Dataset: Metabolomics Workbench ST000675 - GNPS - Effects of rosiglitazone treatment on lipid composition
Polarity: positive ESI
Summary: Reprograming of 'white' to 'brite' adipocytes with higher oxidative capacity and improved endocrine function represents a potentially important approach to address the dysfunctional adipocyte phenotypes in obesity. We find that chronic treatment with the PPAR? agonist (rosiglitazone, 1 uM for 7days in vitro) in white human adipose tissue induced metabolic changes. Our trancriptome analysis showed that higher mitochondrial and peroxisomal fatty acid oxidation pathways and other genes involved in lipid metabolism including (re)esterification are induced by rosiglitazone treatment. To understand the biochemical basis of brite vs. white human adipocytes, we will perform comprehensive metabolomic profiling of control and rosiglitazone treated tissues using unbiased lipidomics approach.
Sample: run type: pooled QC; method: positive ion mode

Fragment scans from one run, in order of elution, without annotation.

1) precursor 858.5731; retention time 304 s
858.5776 (100), 840.6382 (3), 800.5803 (17), 799.5242 (2), 798.4790 (5), 796.5164 (6), 773.5251 (3), 698.5357 (3), 184.0737 (2), 59.0632 (3)

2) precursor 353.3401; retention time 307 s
336.2388 (55), 336.1779 (41), 335.3193 (41), 280.0908 (100), 270.1075 (49), 236.2002 (57), 198.1201 (32), 127.0836 (59), 69.0732 (99), 59.0592 (33)

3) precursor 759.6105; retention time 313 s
759.6127 (15), 701.5593 (100), 184.0731 (26)

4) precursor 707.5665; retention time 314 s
707.5660 (100), 648.4957 (30), 524.5009 (21), 518.4880 (3), 500.4908 (1), 494.4916 (7), 184.0651 (1)

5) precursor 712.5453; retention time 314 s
701.5659 (100), 695.4833 (5), 664.4748 (57), 540.4973 (6), 540.4729 (38), 540.4462 (3), 500.4639 (3), 184.0733 (65), 124.9951 (6), 86.0976 (3)

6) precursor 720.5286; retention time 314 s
720.5319 (100), 690.9878 (7), 680.4223 (5), 629.0082 (2), 621.3531 (14), 621.3185 (5), 518.5060 (6), 500.4962 (4), 346.0033 (2), 184.0751 (7)

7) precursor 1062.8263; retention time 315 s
1062.8264 (39), 1045.5242 (5), 1002.4892 (14), 724.5395 (8), 723.5419 (100), 723.5204 (4), 701.5740 (51), 184.0719 (4)

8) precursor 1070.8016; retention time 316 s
724.5205 (22), 720.5473 (100), 540.4883 (10), 500.4860 (37), 184.0719 (51)

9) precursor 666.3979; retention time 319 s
649.3384 (6), 621.3462 (100), 415.1862 (4), 225.0764 (3), 161.0992 (3)

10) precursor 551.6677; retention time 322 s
551.6641 (100), 533.5339 (2), 505.4593 (12), 469.3556 (16), 59.0646 (34)

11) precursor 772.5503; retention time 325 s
772.5485 (100), 720.5295 (1), 712.5423 (16), 711.5297 (1), 653.4755 (4), 529.4761 (1), 184.0720 (16), 124.9985 (1)

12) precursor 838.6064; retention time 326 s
838.5963 (29), 820.6263 (8), 780.5533 (100), 780.5025 (2), 778.5175 (2), 753.5166 (6), 184.0733 (16)

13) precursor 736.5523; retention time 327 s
736.5447 (100), 730.5154 (6), 677.4923 (1), 611.2534 (5), 595.4798 (11), 553.4766 (4), 551.4762 (4), 547.4736 (7), 547.4587 (9), 184.0732 (12)

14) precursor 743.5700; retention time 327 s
743.5609 (100), 732.5616 (1), 684.4971 (13), 639.3277 (2), 560.5023 (12), 431.0954 (1), 185.0706 (1), 184.0737 (9), 146.9801 (1)

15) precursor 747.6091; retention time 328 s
742.5649 (4), 742.5367 (8), 741.5643 (4), 730.5132 (8), 729.5926 (7), 689.5547 (85), 184.0729 (100), 124.9957 (4)

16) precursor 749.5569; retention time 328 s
749.5519 (100), 690.4781 (18), 566.4916 (14), 184.0730 (1), 146.9749 (1), 86.0997 (1)

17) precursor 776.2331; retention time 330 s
776.2333 (100), 741.1958 (18), 503.1079 (18), 445.1206 (25), 429.0896 (26), 371.1023 (47), 355.0709 (46), 341.0192 (18), 281.0520 (21), 266.9994 (8)

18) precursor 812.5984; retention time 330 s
812.5889 (34), 794.6118 (9), 754.5377 (100), 752.5186 (7), 184.0727 (16)

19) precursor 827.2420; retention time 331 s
827.2504 (38), 809.5867 (100), 808.5908 (67), 796.0195 (7), 768.4662 (15), 767.4686 (8), 752.5096 (14), 644.4760 (19), 643.4760 (6), 184.0731 (38)

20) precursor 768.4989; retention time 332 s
768.4968 (100), 750.5272 (3), 709.4216 (23), 609.5342 (3), 184.0744 (27), 162.9550 (2)

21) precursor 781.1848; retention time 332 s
781.1885 (30), 447.1142 (2), 185.0798 (4), 184.0736 (100), 124.9998 (4)

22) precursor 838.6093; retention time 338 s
838.5989 (23), 820.6121 (5), 780.5529 (100), 778.5289 (3), 184.0730 (14)

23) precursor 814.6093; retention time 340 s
814.6068 (15), 756.5537 (100), 755.4637 (7), 631.4724 (6), 184.0734 (14)

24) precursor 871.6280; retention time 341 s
811.5040 (78), 803.5435 (66), 803.4868 (44), 784.5767 (73), 756.5644 (21), 756.5406 (46), 185.0613 (11), 184.0727 (34), 88.1138 (100), 88.0779 (22)

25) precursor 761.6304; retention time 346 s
761.6276 (14), 703.5746 (100), 184.0733 (25)

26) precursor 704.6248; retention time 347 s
702.3242 (3), 686.5690 (10), 185.0758 (41), 184.0728 (100), 125.0003 (7), 86.0983 (3)

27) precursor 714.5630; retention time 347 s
704.5708 (4), 703.5767 (64), 666.4857 (34), 573.4868 (100), 542.4877 (17), 184.0736 (37)

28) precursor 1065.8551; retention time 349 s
806.5688 (3), 806.5167 (3), 805.5530 (6), 725.5775 (35), 725.5534 (73), 703.5831 (100), 703.5600 (32), 666.4971 (10), 666.4648 (13), 184.0753 (16)

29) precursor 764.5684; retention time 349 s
764.5635 (60), 706.5374 (100), 623.5072 (10), 184.0721 (24)

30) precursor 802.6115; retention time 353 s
799.5627 (2), 785.5328 (8), 744.5566 (100), 743.5024 (2), 743.4597 (16), 619.4714 (20), 597.4933 (3), 220.1795 (9), 219.1754 (24), 184.0724 (18)

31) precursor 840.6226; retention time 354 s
782.5703 (100), 657.4907 (2), 184.0731 (15)

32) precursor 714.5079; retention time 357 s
714.5176 (81), 573.4882 (100), 304.2581 (2), 184.0740 (13)

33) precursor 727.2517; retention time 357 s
668.5106 (100), 668.4789 (38), 586.4782 (82), 544.5095 (68), 543.5035 (23)

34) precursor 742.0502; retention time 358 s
732.5589 (6), 729.6014 (14), 600.5048 (100), 599.5179 (3), 599.4893 (9), 185.0705 (2), 184.0724 (14), 146.9771 (3)

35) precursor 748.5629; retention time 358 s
719.0303 (38), 607.5195 (17), 546.5225 (25), 528.5121 (57), 184.0753 (100), 86.0981 (16)

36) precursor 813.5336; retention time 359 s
813.5445 (100), 795.5991 (11), 757.5607 (11), 754.5259 (11), 754.5036 (11), 630.5140 (58), 624.5036 (29), 184.0696 (14)

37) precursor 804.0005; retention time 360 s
784.5596 (65), 783.5800 (86), 783.5568 (20), 782.5791 (100), 220.1765 (9), 185.0832 (6), 184.0713 (49), 146.9838 (4)

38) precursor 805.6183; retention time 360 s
805.6183 (100), 782.5796 (9), 782.5422 (1), 746.5045 (2), 746.4770 (6), 745.4620 (6), 645.4838 (3), 622.4916 (12), 621.4661 (2), 184.0733 (38)

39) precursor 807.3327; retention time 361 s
804.9818 (4), 185.0766 (18), 184.0731 (100), 125.0004 (4)

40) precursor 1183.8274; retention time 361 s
1183.8154 (99), 829.5792 (41), 829.5485 (68), 828.5854 (22), 828.5505 (100), 828.5053 (20), 807.5649 (68), 806.5684 (81), 732.5461 (47), 184.0747 (24)

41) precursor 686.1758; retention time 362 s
686.1829 (68), 429.0879 (12), 371.1010 (53), 355.0687 (100), 341.0166 (5), 297.0828 (8), 281.0515 (30), 266.9989 (12), 223.0636 (12), 207.0323 (6)

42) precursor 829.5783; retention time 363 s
771.5795 (7), 770.4807 (100), 769.4792 (9), 646.4887 (89), 645.4854 (14), 624.5087 (8), 184.0728 (4), 146.9815 (3)

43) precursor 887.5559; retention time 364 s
887.5553 (82), 805.5628 (33), 805.5353 (51), 789.6169 (6), 746.5240 (6), 746.4766 (6), 627.5353 (100), 622.5015 (6), 341.3060 (24)

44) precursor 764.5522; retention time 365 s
764.5536 (100), 758.5765 (2), 623.5031 (20), 579.5386 (4), 575.4984 (1), 524.3173 (2), 339.2859 (1), 184.0732 (17)

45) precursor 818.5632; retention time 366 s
818.5743 (100), 782.5566 (2), 760.5756 (95), 759.5723 (25), 758.5823 (2), 185.0753 (4), 184.0732 (24)

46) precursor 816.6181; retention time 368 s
816.6165 (25), 758.5686 (100), 184.0728 (16)

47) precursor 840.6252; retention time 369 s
840.6349 (11), 782.5707 (100), 184.0728 (13)

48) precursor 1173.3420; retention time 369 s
1173.3413 (100), 806.5723 (12), 805.5806 (31), 805.5558 (15), 804.5772 (13), 804.5422 (52), 782.5722 (52), 780.5397 (46), 758.5793 (36), 758.5605 (17)

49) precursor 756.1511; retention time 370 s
185.0734 (12), 184.0710 (100)

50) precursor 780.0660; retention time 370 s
760.5770 (46), 759.5726 (100), 758.5679 (75), 721.4775 (19), 597.4845 (16), 575.5023 (5), 186.0768 (2), 185.0747 (6), 184.0735 (54)

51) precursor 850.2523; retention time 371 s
850.2483 (100), 815.2059 (17), 503.1068 (8), 445.1157 (24), 429.0876 (23), 371.1002 (30), 355.0684 (56), 341.0173 (15), 281.0514 (12), 266.9987 (6)

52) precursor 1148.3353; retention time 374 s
1148.3359 (34), 784.6030 (6), 784.5808 (19), 780.5847 (28), 780.5471 (100), 780.5114 (4), 758.5731 (94), 692.5609 (12), 597.4819 (9), 184.0766 (19)

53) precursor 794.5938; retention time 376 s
794.5861 (100), 787.5929 (15), 786.5908 (38), 785.5876 (54), 784.5861 (36), 782.5710 (4), 780.5483 (3), 653.5527 (2), 185.0775 (4), 184.0726 (28)

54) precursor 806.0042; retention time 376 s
786.5942 (24), 785.5919 (100), 784.5870 (86), 759.5605 (3), 747.5665 (13), 747.4991 (13), 746.4927 (3), 623.5066 (7), 185.0752 (7), 184.0740 (53)

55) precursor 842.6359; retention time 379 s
842.6336 (30), 784.5843 (100), 184.0736 (14)

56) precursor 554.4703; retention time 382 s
554.4758 (35), 537.4468 (7), 519.4406 (100), 337.2741 (41), 311.2555 (5), 263.2395 (4), 257.2108 (44)

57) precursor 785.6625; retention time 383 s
783.0725 (8), 185.0761 (40), 184.0731 (100), 125.0004 (7), 86.0984 (3)

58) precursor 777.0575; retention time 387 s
777.0626 (100), 759.5832 (7), 757.5529 (10), 756.5559 (25), 735.5620 (10), 734.5601 (32), 718.5574 (12), 186.0744 (26), 185.0779 (12), 184.0738 (61)

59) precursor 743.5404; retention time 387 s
741.1926 (2), 602.5212 (39), 601.5217 (3), 503.3313 (3), 185.0754 (19), 184.0725 (100), 124.9995 (3)

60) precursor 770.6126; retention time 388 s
753.5513 (9), 581.5410 (100), 580.5353 (22), 579.5329 (16), 186.0762 (7), 185.0763 (19), 184.0729 (68)

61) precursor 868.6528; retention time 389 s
868.6506 (17), 810.5978 (100), 768.5814 (3), 184.0727 (13)

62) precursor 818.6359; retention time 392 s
760.5838 (100), 184.0732 (55)

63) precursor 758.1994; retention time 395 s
185.0758 (3), 184.0732 (100), 124.9986 (3)

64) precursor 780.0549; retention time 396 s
780.0574 (100), 761.5895 (10), 740.4661 (8), 720.5266 (16), 596.5225 (6), 577.5178 (7), 505.3520 (9), 504.3433 (23), 478.3298 (15), 184.0716 (14)

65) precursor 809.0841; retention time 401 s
789.6127 (4), 788.6008 (7), 786.6035 (17), 750.5248 (4), 749.5096 (100), 626.5226 (5), 625.5146 (88), 603.5344 (26), 184.0726 (27), 146.9820 (8)

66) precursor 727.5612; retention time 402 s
586.5258 (100), 585.5249 (7), 461.2786 (2), 391.2809 (11), 390.2769 (11), 338.2784 (21), 337.2727 (19)

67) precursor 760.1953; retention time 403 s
760.1993 (69), 758.1664 (5), 445.1187 (5), 371.1020 (47), 355.0700 (47), 281.0503 (14), 266.9975 (6), 223.0625 (10), 184.0726 (100), 125.0012 (5)

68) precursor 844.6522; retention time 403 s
844.6398 (26), 810.6070 (2), 786.5984 (100), 184.0727 (12)

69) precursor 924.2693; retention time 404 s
924.2673 (100), 889.2299 (10), 503.1071 (4), 445.1190 (14), 429.0910 (27), 415.0363 (3), 371.0999 (26), 355.0698 (30), 341.0191 (10), 281.0514 (6)

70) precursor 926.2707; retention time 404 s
926.2679 (100), 810.5943 (35), 447.1150 (10), 431.0858 (13), 429.0899 (9), 373.0997 (8), 371.0965 (11), 357.0707 (12), 356.0731 (12), 355.0734 (17)

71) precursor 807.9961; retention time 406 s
788.6096 (18), 787.6020 (100), 786.5986 (90), 749.4970 (2), 625.5056 (3), 185.0772 (3), 184.0742 (47), 125.0014 (2)

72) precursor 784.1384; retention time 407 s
185.0766 (7), 184.0730 (100), 124.9991 (3)

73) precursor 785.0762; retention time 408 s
186.0763 (2), 185.0760 (14), 184.0732 (100), 86.0956 (3)

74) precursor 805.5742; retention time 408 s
805.5732 (100), 786.6014 (5), 765.4597 (3), 663.4387 (6), 603.5479 (5), 506.3641 (11), 502.3284 (14), 186.0773 (2), 185.0790 (2), 184.0736 (9)

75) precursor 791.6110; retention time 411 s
791.6002 (100), 786.5915 (21), 774.6097 (24), 774.5786 (12), 748.4923 (40), 650.5196 (66), 628.5228 (6), 606.5508 (71), 605.5548 (7), 184.0734 (21)

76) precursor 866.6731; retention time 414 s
810.6020 (99), 808.6085 (4), 808.5695 (7), 806.4985 (100), 763.4551 (43), 725.5788 (6), 520.2849 (2), 479.1671 (3), 343.1938 (11), 184.0733 (29)

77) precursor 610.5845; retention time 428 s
610.5910 (57), 593.5240 (5), 593.4971 (10), 575.4941 (100), 339.2787 (7), 338.2807 (9), 337.2751 (10), 313.2569 (6), 312.2584 (7), 59.0634 (11)

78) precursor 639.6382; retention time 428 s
639.6389 (84), 622.3614 (9), 622.3191 (100), 622.2927 (26), 566.2435 (13), 552.5075 (13), 534.5138 (13), 510.1940 (32), 510.1820 (16), 88.1151 (37)

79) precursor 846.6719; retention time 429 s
788.6166 (100), 184.0735 (18)

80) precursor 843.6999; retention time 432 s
843.6989 (16), 785.6496 (100), 184.0727 (18)

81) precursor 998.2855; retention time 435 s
998.2844 (100), 963.2413 (7), 503.1079 (7), 445.1183 (11), 429.0885 (14), 371.1008 (17), 355.0695 (21), 341.0175 (7), 281.0494 (5), 267.0000 (2)

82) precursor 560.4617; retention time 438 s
543.5126 (8), 525.4784 (100), 524.4686 (9), 315.2831 (27), 314.2733 (30), 313.2767 (16), 287.2533 (18), 286.2577 (12), 286.2424 (19), 285.2403 (12)

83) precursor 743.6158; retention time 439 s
725.6201 (11), 725.6000 (12), 708.5166 (9), 602.5887 (100), 602.5452 (4), 602.5126 (8), 584.5739 (45), 470.3536 (7), 469.3484 (6), 262.2565 (6)

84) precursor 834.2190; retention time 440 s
834.2201 (100), 774.5791 (6), 650.5791 (6), 445.1207 (11), 429.0902 (11), 371.1017 (28), 355.0695 (26), 341.0171 (6), 281.0518 (8), 266.9976 (5)

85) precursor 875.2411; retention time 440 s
875.2356 (55), 845.0963 (8), 823.1097 (3), 816.6409 (73), 815.6478 (11), 185.0755 (6), 184.0739 (100), 59.0625 (7)

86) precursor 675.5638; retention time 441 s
675.5630 (100), 59.0638 (25)

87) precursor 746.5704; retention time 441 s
746.5782 (100), 605.5494 (92), 184.0729 (10)

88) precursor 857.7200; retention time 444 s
799.6635 (100), 798.6286 (2), 797.6308 (10), 738.5391 (2), 184.0725 (23)

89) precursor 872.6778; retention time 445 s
855.6140 (8), 814.6292 (100), 813.5700 (63), 813.5007 (6), 812.5029 (5), 753.5232 (8), 689.5889 (17), 667.5974 (11), 219.1746 (16), 184.0730 (29)

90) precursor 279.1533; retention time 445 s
279.1555 (13), 219.0906 (9), 219.0533 (20), 219.0149 (7), 201.0451 (81), 183.0368 (6), 159.0332 (50), 158.9963 (54), 149.0234 (87), 98.9755 (100)

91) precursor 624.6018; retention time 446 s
624.6042 (100), 606.5956 (14), 589.5101 (69), 547.4791 (12), 519.4380 (6), 463.3808 (9), 407.3206 (18), 379.2838 (8), 327.2541 (34), 59.0630 (19)

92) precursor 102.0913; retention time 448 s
102.0934 (79), 74.0987 (9), 60.0842 (21), 60.0476 (100), 58.0688 (13)

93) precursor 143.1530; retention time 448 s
143.1544 (100), 102.0914 (12), 101.1087 (22), 101.0726 (1), 84.0838 (11), 60.0530 (2), 60.0461 (5), 59.0854 (1), 59.0642 (13), 55.0598 (1)

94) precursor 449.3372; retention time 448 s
449.3362 (100), 419.3332 (8), 419.3087 (26), 410.3080 (41), 162.9451 (10), 59.0625 (39)

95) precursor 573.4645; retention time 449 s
538.4808 (100), 314.2729 (99), 300.2651 (56), 59.0623 (66)

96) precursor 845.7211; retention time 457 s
845.7200 (16), 787.6686 (100), 184.0730 (19)

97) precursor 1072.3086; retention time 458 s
1072.3069 (100), 1037.2709 (11), 519.1357 (2), 503.1077 (6), 445.1202 (13), 429.0883 (13), 371.1012 (17), 355.0696 (20), 341.0176 (5), 281.0522 (5)

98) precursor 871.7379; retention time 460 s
871.7354 (15), 813.6823 (100), 811.6571 (4), 184.0733 (17)

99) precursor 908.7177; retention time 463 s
908.7120 (23), 850.6680 (100), 445.1219 (9), 429.0876 (4), 371.1028 (11), 355.0714 (13), 341.0172 (6), 281.0517 (4), 266.9977 (3), 184.0714 (9)

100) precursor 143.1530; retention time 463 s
143.1555 (100), 102.0928 (21), 101.1079 (19), 84.0826 (13), 83.0522 (2), 69.0798 (1), 60.0525 (4), 60.0469 (6), 59.0699 (1), 59.0627 (6)
